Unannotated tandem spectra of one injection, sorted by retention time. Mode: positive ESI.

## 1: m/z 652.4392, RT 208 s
{"peaks": [[87.0481, 4], [89.0641, 29], [133.0913, 52], [134.0948, 3], [175.1029, 3], [177.1194, 25], [178.1246, 2], [221.1478, 5], [265.1772, 3], [307.1645, 4], [337.1188, 100], [338.1223, 19], [339.1237, 3], [351.1960, 2], [635.4123, 11], [636.4136, 3], [652.4408, 6]]}

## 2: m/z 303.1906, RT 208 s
{"peaks": [[93.0750, 2], [95.0899, 2], [97.0695, 2], [99.0478, 2], [105.0396, 2], [109.0719, 2], [111.0849, 2], [121.1059, 2], [123.0868, 2], [125.0643, 2], [133.1071, 2], [135.0900, 2], [137.0649, 2], [149.1030, 5], [163.1175, 2], [167.1141, 4], [171.1239, 2], [173.1002, 3], [189.1343, 3], [191.1146, 6], [207.1448, 3], [209.1272, 12], [210.1301, 3], [245.0807, 3], [247.0998, 2], [249.1610, 2], [267.1740, 3], [303.1908, 100]]}

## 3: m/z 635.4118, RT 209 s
{"peaks": [[89.0645, 65], [117.0966, 7], [123.0458, 9], [133.0917, 78], [177.1200, 30], [221.1492, 7], [291.1326, 40], [295.1586, 7], [307.1636, 19], [319.1192, 8], [319.1656, 10], [321.0790, 6], [321.1432, 100], [321.1835, 13], [322.1457, 23], [323.1586, 49], [323.1965, 6], [324.1649, 8], [325.1668, 8], [337.1187, 53], [337.1781, 8], [338.1219, 31], [341.1703, 6], [349.1766, 6], [351.1932, 22], [353.2112, 11], [365.1475, 18], [367.2185, 10]]}

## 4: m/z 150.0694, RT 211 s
{"peaks": [[77.0430, 19], [95.0531, 29], [105.0393, 100], [106.0403, 9]]}

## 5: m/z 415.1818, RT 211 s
{"peaks": [[189.0512, 4], [209.0574, 5], [227.0688, 28], [228.0717, 3], [245.0798, 88], [246.0834, 9], [263.0910, 100], [264.0952, 8], [265.0946, 2], [281.1010, 6], [415.1804, 7]]}

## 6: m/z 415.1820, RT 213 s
{"peaks": [[189.0504, 3], [209.0563, 6], [227.0689, 27], [228.0706, 2], [245.0798, 92], [246.0834, 8], [263.0914, 100], [264.0955, 10], [281.1031, 4], [415.1867, 7]]}

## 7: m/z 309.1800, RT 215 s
{"peaks": [[99.0495, 2], [105.0397, 2], [105.0739, 3], [121.0697, 11], [123.0842, 4], [137.1018, 2], [147.0845, 2], [147.1216, 2], [148.0830, 2], [149.0642, 3], [152.9992, 5], [163.1179, 2], [167.1096, 2], [180.9982, 5], [181.0565, 2], [209.0620, 2], [227.0715, 3], [245.0795, 8], [263.0938, 4], [289.1538, 8], [291.1616, 5], [307.1650, 100], [309.1806, 39]]}

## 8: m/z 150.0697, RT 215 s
{"peaks": [[77.0429, 27], [95.0529, 32], [105.0071, 4], [105.0394, 100], [106.0413, 5], [106.0738, 3]]}

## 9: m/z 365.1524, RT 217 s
{"peaks": [[73.0333, 10], [89.0635, 6], [105.0389, 12], [121.1083, 8], [135.0848, 7], [145.1080, 5], [149.0634, 7], [151.0435, 5], [163.0820, 5], [167.0777, 9], [181.0589, 6], [189.1202, 9], [191.1214, 5], [207.1074, 5], [215.0362, 6], [221.1246, 6], [233.1017, 10], [233.1622, 5], [243.1134, 6], [245.0840, 5], [263.0870, 5], [345.1951, 25], [346.2001, 8], [347.1958, 5], [349.2183, 7], [363.2047, 100], [365.1518, 61]]}

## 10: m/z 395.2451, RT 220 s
{"peaks": [[73.0313, 12], [89.0642, 100], [90.0668, 9], [102.0718, 16], [105.0374, 12], [107.0751, 7], [124.0885, 17], [127.0788, 7], [133.0925, 67], [134.0956, 10], [137.0672, 7], [137.1021, 8], [160.1193, 9], [177.1198, 48], [178.1230, 7], [204.0532, 9], [204.1087, 10], [215.0356, 10], [245.0816, 8], [247.0921, 7], [255.0741, 7], [331.1941, 7], [393.1735, 11], [393.2079, 17], [393.2446, 8]]}

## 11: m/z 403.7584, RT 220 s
{"peaks": [[89.0644, 85], [97.0698, 13], [133.0917, 100], [149.0657, 23], [161.0739, 18], [163.0344, 13], [167.0784, 14], [174.0802, 13], [177.1211, 38], [181.0453, 13], [189.0511, 15], [196.0947, 42], [207.0640, 44], [218.1102, 38], [221.1489, 14], [227.1153, 14], [233.0833, 30], [240.1254, 55], [245.0803, 15], [251.0909, 54], [262.1373, 19], [271.1387, 14], [277.1103, 49], [321.1383, 13], [365.1728, 14], [375.2132, 16], [381.2163, 62], [381.7198, 30]]}

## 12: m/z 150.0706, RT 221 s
{"peaks": [[77.0432, 20], [95.0541, 30], [105.0397, 100], [106.0428, 8], [150.0703, 3]]}

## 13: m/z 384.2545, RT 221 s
{"peaks": [[89.0649, 7], [95.0550, 12], [99.0496, 7], [105.0392, 94], [106.0400, 9], [127.0793, 6], [133.0916, 6], [137.1021, 7], [149.0667, 59], [160.9969, 6], [161.1049, 7], [163.0341, 12], [179.0101, 17], [179.1115, 6], [181.0484, 10], [197.0219, 42], [215.0329, 64], [230.0833, 19], [239.1057, 6], [267.0689, 63], [268.0677, 7], [281.1298, 7], [282.0982, 100], [285.0779, 81], [286.0815, 13], [311.0984, 7], [371.0997, 17], [382.2056, 6]]}

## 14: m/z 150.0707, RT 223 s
{"peaks": [[77.0433, 24], [95.0543, 29], [96.0577, 2], [105.0403, 100], [106.0439, 8]]}

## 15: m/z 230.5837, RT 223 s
{"peaks": [[77.0431, 7], [95.0543, 12], [100.9960, 3], [105.0394, 100], [106.0432, 11], [117.0067, 2], [119.0077, 2], [137.0191, 2], [145.0244, 2], [149.0675, 50], [150.0710, 7], [160.9994, 12], [163.0365, 6], [179.0112, 30], [180.0146, 2], [181.0476, 3], [197.0223, 59], [198.0255, 4], [215.0338, 88], [216.0371, 7]]}

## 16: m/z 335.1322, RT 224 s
{"peaks": [[95.0544, 3], [105.0392, 91], [106.0427, 7], [119.0072, 2], [145.0247, 8], [149.0674, 20], [150.0710, 3], [160.9994, 9], [163.0365, 21], [179.0108, 22], [181.0473, 15], [197.0222, 40], [198.0261, 3], [207.0643, 15], [215.0339, 61], [216.0376, 5], [225.0762, 10], [230.0820, 100], [231.0849, 4], [233.0449, 4], [249.0559, 6], [267.0676, 36], [268.0709, 4], [285.0789, 55], [286.0822, 6]]}

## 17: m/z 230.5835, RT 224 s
{"peaks": [[56.9711, 2], [77.0434, 9], [95.0543, 12], [100.9962, 3], [105.0393, 100], [106.0430, 9], [117.0067, 2], [119.0080, 3], [145.0250, 2], [149.0669, 42], [150.0713, 6], [160.9994, 12], [163.0357, 5], [179.0105, 27], [181.0472, 3], [197.0221, 51], [198.0251, 4], [215.0334, 80], [216.0367, 6]]}

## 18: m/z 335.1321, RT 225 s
{"peaks": [[77.0432, 3], [95.0541, 5], [100.9960, 3], [105.0390, 100], [106.0424, 8], [119.0080, 2], [145.0249, 8], [149.0672, 24], [150.0709, 4], [160.9997, 9], [163.0361, 20], [179.0108, 22], [181.0479, 16], [197.0221, 43], [198.0257, 3], [207.0643, 16], [215.0337, 68], [216.0363, 6], [225.0753, 9], [230.0815, 95], [231.0844, 5], [233.0447, 4], [249.0559, 7], [267.0678, 30], [268.0716, 4], [285.0789, 51], [286.0822, 7]]}

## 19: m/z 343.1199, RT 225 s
{"peaks": [[81.0372, 3], [95.0542, 4], [105.0389, 100], [106.0424, 8], [123.0854, 3], [140.0534, 6], [149.0672, 25], [150.0706, 2], [150.9924, 8], [153.0620, 5], [163.0839, 50], [164.0861, 6], [169.0018, 4], [181.0586, 54], [182.0618, 5], [194.9833, 2], [195.0181, 4], [212.9963, 8], [215.0330, 5], [220.9978, 2], [230.0811, 3], [231.0060, 3], [238.0674, 3], [239.0113, 15], [240.0142, 2], [265.0276, 6], [283.0405, 31], [284.0433, 4]]}

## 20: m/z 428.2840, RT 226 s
{"peaks": [[73.0326, 18], [80.0589, 16], [87.0480, 6], [89.0644, 100], [102.0727, 16], [105.0378, 38], [106.0418, 8], [107.0759, 7], [111.0786, 12], [124.0883, 13], [133.0931, 71], [149.0648, 12], [155.1108, 6], [177.1231, 17], [197.0232, 12], [211.1036, 6], [215.0336, 9], [217.1012, 6], [229.0562, 16], [233.0862, 11], [251.0910, 7], [267.0679, 7], [273.0843, 11], [283.0386, 6], [285.0821, 9], [425.2778, 7], [425.7492, 6], [426.2726, 6]]}

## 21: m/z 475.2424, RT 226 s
{"peaks": [[130.0714, 12], [146.0666, 3], [149.0667, 5], [151.0468, 14], [156.0888, 4], [183.1000, 21], [184.0846, 51], [185.0892, 7], [188.0797, 9], [189.0829, 2], [211.0891, 4], [213.1345, 4], [223.0860, 4], [229.1084, 100], [230.1123, 15], [233.0898, 8], [237.1030, 6], [257.1051, 5], [261.1342, 2], [263.1387, 5], [265.1539, 4], [267.1700, 4], [279.1534, 14], [280.1573, 2], [283.0380, 5], [285.0825, 2], [297.1658, 11], [342.1961, 3]]}

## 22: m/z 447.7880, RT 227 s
{"peaks": [[89.0640, 96], [105.0372, 21], [117.0985, 11], [124.0862, 12], [133.0925, 100], [144.0829, 17], [146.1018, 11], [149.0672, 42], [151.0820, 11], [177.1207, 49], [181.0597, 17], [196.0943, 21], [207.0642, 28], [215.0312, 12], [218.1102, 24], [221.1527, 14], [227.1162, 13], [233.0894, 89], [234.0914, 79], [235.0956, 78], [235.1392, 11], [236.1034, 12], [240.1261, 15], [251.0927, 21], [277.1100, 38], [284.1524, 13], [425.2418, 30], [425.7385, 17]]}

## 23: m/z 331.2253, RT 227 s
{"peaks": [[105.0385, 24], [149.0669, 71], [150.0706, 7], [163.0363, 2], [179.0097, 2], [181.0519, 2], [197.0224, 2], [215.0345, 5], [227.1289, 4], [230.0824, 2], [255.1249, 12], [267.0688, 2], [285.0782, 2], [329.2083, 7], [331.2252, 100]]}

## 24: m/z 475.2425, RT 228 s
{"peaks": [[130.0712, 7], [146.0670, 3], [149.0676, 3], [151.0451, 3], [156.0880, 4], [159.0974, 3], [183.0998, 19], [184.0838, 52], [185.0880, 7], [188.0798, 10], [213.1335, 4], [215.0335, 3], [229.1080, 100], [230.1121, 12], [233.0898, 20], [234.0928, 3], [257.1023, 3], [263.1364, 6], [265.1538, 15], [267.1337, 40], [267.1666, 7], [268.1348, 3], [279.1598, 4], [285.1317, 5], [342.1968, 3], [472.2815, 45], [472.7811, 28], [473.2823, 10]]}

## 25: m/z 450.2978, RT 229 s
{"peaks": [[73.0328, 15], [73.0705, 8], [80.0576, 17], [87.0489, 16], [89.0643, 100], [90.0676, 6], [102.0725, 39], [105.0424, 15], [111.0797, 9], [121.0680, 7], [124.0880, 13], [131.0879, 10], [133.0923, 68], [134.0966, 11], [146.1018, 15], [149.0668, 22], [149.1017, 7], [163.0836, 10], [167.0746, 9], [177.1207, 39], [197.0217, 7], [233.0892, 25], [234.0917, 11], [237.1212, 12], [257.0850, 8], [267.0640, 6], [275.0932, 9], [447.2557, 9]]}

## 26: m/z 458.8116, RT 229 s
{"peaks": [[80.0597, 8], [87.0483, 16], [89.0645, 100], [102.0724, 12], [105.0358, 7], [111.0787, 6], [124.0867, 16], [131.0766, 9], [133.0347, 6], [133.0927, 85], [134.0956, 7], [144.0845, 9], [149.0677, 12], [177.1205, 33], [179.0085, 6], [215.0331, 12], [221.1435, 6], [230.0833, 7], [233.0889, 52], [234.0941, 8], [247.0693, 26], [247.1022, 15], [251.1748, 31], [267.0637, 8], [272.0747, 7], [279.1014, 6], [301.1060, 7], [457.2589, 7]]}

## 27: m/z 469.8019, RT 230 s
{"peaks": [[87.0478, 9], [89.0641, 82], [102.0738, 14], [124.0860, 13], [133.0921, 100], [134.0953, 9], [144.0847, 19], [149.0667, 12], [166.0979, 13], [177.1207, 46], [196.0966, 10], [207.0647, 19], [215.0305, 10], [221.1480, 18], [229.1672, 14], [233.0901, 28], [240.1239, 12], [251.0932, 24], [261.1224, 62], [277.1093, 12], [285.0786, 10], [301.1116, 9], [365.1629, 10], [447.2541, 16], [447.7598, 17], [467.2475, 25], [467.2845, 35], [468.2807, 12]]}

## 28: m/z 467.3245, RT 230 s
{"peaks": [[89.0644, 65], [103.0440, 11], [105.0392, 23], [109.1079, 11], [124.0872, 22], [131.0923, 31], [133.0929, 100], [134.0947, 11], [144.0852, 22], [145.1073, 12], [149.0633, 13], [166.0992, 15], [177.1206, 30], [181.0596, 19], [196.0987, 16], [207.0661, 15], [212.9914, 15], [229.1638, 14], [233.0877, 31], [251.0935, 27], [255.0726, 18], [261.1215, 40], [273.0722, 12], [277.1082, 19], [283.0371, 21], [285.0783, 15], [447.7665, 12], [465.2751, 51]]}

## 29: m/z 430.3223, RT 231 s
{"peaks": [[87.0852, 25], [89.0647, 100], [97.0689, 6], [105.0390, 18], [117.0942, 6], [121.0728, 8], [121.1035, 5], [131.1135, 37], [133.0927, 80], [135.0922, 6], [141.1013, 8], [149.0665, 14], [151.0791, 5], [159.0874, 6], [175.1424, 13], [177.1203, 15], [181.0582, 6], [205.0992, 6], [221.1233, 6], [233.0876, 28], [239.0696, 5], [255.1324, 6], [282.1003, 6], [413.2960, 9]]}

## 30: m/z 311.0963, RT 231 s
{"peaks": [[92.0543, 17], [105.0388, 2], [108.0497, 32], [110.0661, 2], [125.0641, 2], [127.0563, 3], [141.0601, 3], [149.0671, 4], [154.0688, 10], [155.0767, 9], [156.0191, 43], [156.0845, 100], [157.0222, 3], [157.0873, 7], [173.0666, 6], [218.0341, 9], [230.0910, 4], [245.1148, 13], [311.0963, 22]]}

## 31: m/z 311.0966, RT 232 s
{"peaks": [[92.0545, 21], [93.0595, 2], [108.0499, 38], [109.0530, 3], [110.0658, 4], [125.0646, 2], [127.0567, 4], [141.0607, 4], [154.0691, 11], [155.0765, 8], [156.0193, 36], [156.0848, 100], [157.0225, 3], [157.0878, 6], [173.0673, 7], [218.0341, 7], [230.0911, 4], [245.1158, 10], [311.0966, 16]]}

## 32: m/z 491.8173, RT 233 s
{"peaks": [[89.0648, 87], [102.0740, 10], [105.0393, 12], [124.0875, 19], [133.0697, 10], [133.0925, 100], [134.0958, 9], [144.0840, 20], [149.0685, 10], [155.1080, 10], [177.1197, 54], [215.0334, 20], [221.1483, 16], [233.0862, 24], [251.0929, 24], [267.0694, 11], [277.1111, 11], [279.1345, 14], [281.1524, 28], [281.1877, 19], [283.1640, 13], [285.0810, 21], [299.1238, 9], [303.1556, 13], [319.1223, 10], [321.1351, 9], [489.2346, 10], [489.2852, 19]]}

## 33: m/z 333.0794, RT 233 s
{"peaks": [[105.0389, 27], [149.0675, 100], [150.0690, 13], [181.0576, 2], [215.0351, 5], [241.1088, 3], [255.1259, 5], [285.0764, 3], [331.2241, 5], [333.0800, 2]]}

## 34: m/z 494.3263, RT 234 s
{"peaks": [[73.0325, 20], [80.0576, 7], [87.0489, 12], [89.0645, 100], [102.0732, 21], [124.0858, 14], [131.0767, 7], [133.0927, 66], [146.1019, 7], [149.0674, 7], [155.1079, 11], [177.1211, 31], [179.0115, 7], [215.0339, 11], [227.1283, 6], [233.0894, 11], [241.1463, 33], [257.1411, 7], [267.0677, 21], [283.1648, 10], [285.0764, 34], [299.1566, 14], [303.0465, 22], [311.0960, 7], [475.1919, 39], [476.1960, 8], [491.2851, 18], [491.7861, 8]]}

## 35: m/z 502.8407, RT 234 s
{"peaks": [[73.0331, 9], [80.0597, 10], [87.0491, 9], [89.0643, 80], [102.0727, 19], [124.0876, 22], [131.0782, 6], [133.0922, 100], [134.0948, 7], [144.0832, 14], [146.1004, 7], [155.1071, 9], [166.0982, 6], [175.1043, 5], [177.1211, 59], [181.0589, 5], [197.0218, 6], [215.0321, 9], [221.1474, 8], [233.0895, 6], [267.0728, 8], [277.1157, 7], [285.0803, 11], [291.1346, 4], [293.1497, 5], [295.0641, 10], [313.0757, 9], [501.2861, 15]]}

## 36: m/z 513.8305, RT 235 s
{"peaks": [[87.0466, 12], [89.0643, 81], [102.0731, 10], [103.0452, 11], [107.0921, 9], [109.1055, 30], [124.0873, 11], [127.0443, 10], [133.0931, 100], [134.0983, 10], [135.1240, 38], [137.1031, 32], [144.0842, 23], [145.0566, 14], [149.1411, 12], [166.0991, 22], [175.1581, 19], [177.1214, 50], [188.1117, 9], [191.1516, 25], [193.1682, 28], [211.1810, 41], [221.1475, 13], [240.1272, 11], [277.1156, 20], [285.0802, 9], [303.1384, 9], [305.1496, 22]]}

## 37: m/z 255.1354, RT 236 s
{"peaks": [[95.0525, 3], [105.0389, 77], [121.0350, 13], [149.0668, 100], [150.0698, 7], [151.0818, 2], [169.0950, 4], [179.0789, 3]]}

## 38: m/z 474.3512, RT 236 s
{"peaks": [[87.0841, 16], [89.0648, 100], [90.0686, 12], [91.0614, 7], [125.1029, 9], [131.1118, 49], [133.0935, 87], [134.0883, 7], [149.0682, 9], [175.1427, 11], [177.1210, 33], [178.1287, 7], [184.0846, 15], [207.0759, 6], [227.1283, 6], [229.1068, 11], [233.0917, 39], [234.0931, 6], [261.1235, 17], [263.1377, 9], [265.1544, 31], [267.1334, 10], [267.1678, 15], [283.0369, 7], [299.1557, 74], [300.1577, 12], [457.3222, 19], [472.2839, 7]]}

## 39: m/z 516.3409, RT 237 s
{"peaks": [[73.0332, 13], [80.0596, 8], [87.0496, 13], [89.0645, 60], [102.0728, 19], [103.0451, 6], [107.0892, 5], [109.1063, 11], [123.0872, 5], [124.0871, 18], [127.0445, 7], [133.0935, 60], [134.0979, 5], [135.1229, 14], [137.1023, 6], [149.1398, 6], [151.1557, 7], [155.1063, 8], [175.1565, 14], [177.1211, 14], [193.1676, 24], [211.1816, 22], [233.0916, 9], [305.1517, 100], [306.1547, 13], [307.1628, 9], [307.2034, 5], [513.8036, 5]]}

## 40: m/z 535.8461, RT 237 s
{"peaks": [[87.0484, 6], [89.0643, 84], [102.0729, 26], [111.0805, 5], [124.0874, 17], [131.0758, 13], [133.0928, 100], [134.0953, 12], [144.0845, 30], [166.0979, 20], [177.1221, 50], [178.1226, 11], [181.0582, 8], [188.1122, 8], [199.1091, 6], [221.1502, 17], [233.0878, 11], [240.1208, 11], [251.0900, 10], [262.1401, 7], [265.1806, 10], [277.1128, 11], [285.0735, 6], [323.1656, 8], [325.1485, 10], [337.1225, 10], [347.1867, 6], [533.3142, 12]]}

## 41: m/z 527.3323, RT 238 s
{"peaks": [[73.0348, 7], [80.0586, 7], [87.0470, 16], [89.0643, 96], [95.0891, 6], [102.0727, 19], [111.0772, 7], [124.0869, 15], [131.0866, 6], [133.0924, 100], [134.0943, 7], [144.0828, 17], [155.0797, 9], [155.1070, 8], [177.1220, 66], [181.0587, 43], [182.0625, 8], [185.0895, 12], [221.1509, 17], [233.0895, 11], [277.1212, 7], [305.1537, 12], [317.1072, 7], [319.1663, 11], [321.1790, 9], [507.3280, 6], [524.3067, 14], [525.3031, 13]]}

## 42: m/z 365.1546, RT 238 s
{"peaks": [[93.0508, 8], [95.0600, 6], [105.0378, 15], [109.0706, 7], [110.0773, 100], [133.1084, 7], [139.0607, 9], [147.1228, 6], [149.0689, 11], [149.1058, 7], [156.0848, 52], [174.0831, 12], [181.0476, 7], [196.0938, 10], [197.0206, 6], [215.0344, 11], [233.0853, 7], [251.0955, 9], [251.1390, 8], [277.1109, 9], [285.0814, 9], [299.0894, 6], [302.2026, 22], [317.1024, 6], [347.2020, 7], [349.2093, 12], [363.1991, 22], [363.2304, 15]]}

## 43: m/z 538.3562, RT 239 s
{"peaks": [[73.0310, 9], [80.0600, 12], [87.0492, 11], [89.0647, 94], [102.0731, 27], [117.0964, 5], [124.0881, 36], [131.0766, 7], [133.0930, 100], [134.0966, 11], [146.0996, 13], [155.1046, 12], [177.1224, 22], [181.0585, 5], [193.1303, 9], [233.0908, 8], [265.1188, 6], [277.1093, 15], [281.1907, 5], [325.1435, 37], [326.1466, 9], [335.2007, 7], [337.1246, 24], [443.2179, 7], [535.2782, 5], [535.3176, 20], [535.8124, 12], [536.3244, 10]]}

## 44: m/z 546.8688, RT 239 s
{"peaks": [[87.0490, 3], [89.0646, 21], [102.0734, 6], [124.0865, 5], [133.0926, 33], [144.0841, 3], [146.1016, 2], [155.1082, 3], [175.1078, 2], [177.1212, 12], [221.1493, 3], [233.0904, 14], [234.0932, 2], [335.2004, 3], [337.1221, 100], [338.1248, 18], [339.1291, 2], [545.3200, 5]]}

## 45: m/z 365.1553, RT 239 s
{"peaks": [[93.0488, 4], [93.0759, 3], [105.0383, 3], [105.0757, 4], [110.0769, 100], [111.0786, 6], [125.1034, 3], [137.1017, 3], [147.1235, 5], [149.0656, 6], [156.0840, 29], [157.0882, 4], [193.1288, 3], [197.0177, 3], [215.0348, 3], [249.1186, 3], [277.1094, 3], [281.0815, 3], [285.0760, 3], [302.2016, 12], [303.2079, 4], [317.1069, 4], [347.2028, 4], [348.2092, 8], [349.2147, 8], [363.1948, 11], [363.2341, 6], [365.1548, 19]]}

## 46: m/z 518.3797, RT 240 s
{"peaks": [[87.0850, 24], [89.0646, 94], [95.0917, 7], [102.0733, 7], [128.0786, 8], [131.1135, 55], [133.0936, 100], [134.0964, 8], [149.0665, 9], [169.0576, 7], [175.1445, 12], [177.1200, 58], [225.1333, 24], [233.0886, 17], [243.1920, 7], [277.1100, 12], [283.1912, 8], [305.1530, 22], [307.1713, 8], [317.1100, 9], [337.1229, 20], [435.2720, 30], [447.2766, 12], [465.2810, 16], [483.2978, 10], [501.3069, 13], [501.3439, 16], [516.3000, 10]]}

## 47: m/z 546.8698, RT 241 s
{"peaks": [[89.0627, 2], [133.0935, 3], [233.0911, 15], [234.0960, 2], [337.1215, 100], [338.1251, 16], [339.1281, 4]]}

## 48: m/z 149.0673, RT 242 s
{"peaks": [[77.0430, 25], [95.0542, 35], [96.0575, 3], [105.0413, 100], [106.0427, 11], [149.0686, 14]]}

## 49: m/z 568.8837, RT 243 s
{"peaks": [[73.0320, 6], [80.0600, 11], [87.0471, 12], [89.0645, 67], [102.0720, 11], [103.0476, 7], [104.1114, 7], [117.0949, 6], [124.0871, 17], [133.0930, 100], [134.0961, 9], [144.0821, 16], [146.1038, 7], [149.0691, 7], [151.1230, 6], [155.1062, 9], [159.1148, 6], [177.1210, 41], [181.0574, 9], [184.0814, 7], [188.1120, 7], [221.1481, 9], [233.0902, 6], [337.1206, 7], [361.1838, 7], [377.1475, 12], [381.0615, 7], [567.3597, 22]]}

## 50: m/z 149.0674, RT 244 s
{"peaks": [[77.0432, 22], [95.0543, 33], [96.0576, 3], [105.0397, 100], [106.0437, 8], [149.0674, 14]]}

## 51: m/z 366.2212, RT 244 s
{"peaks": [[83.0648, 3], [95.0659, 8], [110.0767, 100], [111.0822, 4], [123.0904, 3], [145.1066, 3], [147.0852, 5], [147.1245, 9], [149.0681, 10], [156.0855, 40], [157.1088, 3], [165.0999, 3], [215.1421, 3], [243.1066, 3], [302.1994, 20], [303.2060, 5], [348.2068, 3], [349.2205, 4], [364.2668, 3], [366.2204, 5]]}

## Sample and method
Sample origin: Homo sapiens
Mass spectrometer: maXis
Preparation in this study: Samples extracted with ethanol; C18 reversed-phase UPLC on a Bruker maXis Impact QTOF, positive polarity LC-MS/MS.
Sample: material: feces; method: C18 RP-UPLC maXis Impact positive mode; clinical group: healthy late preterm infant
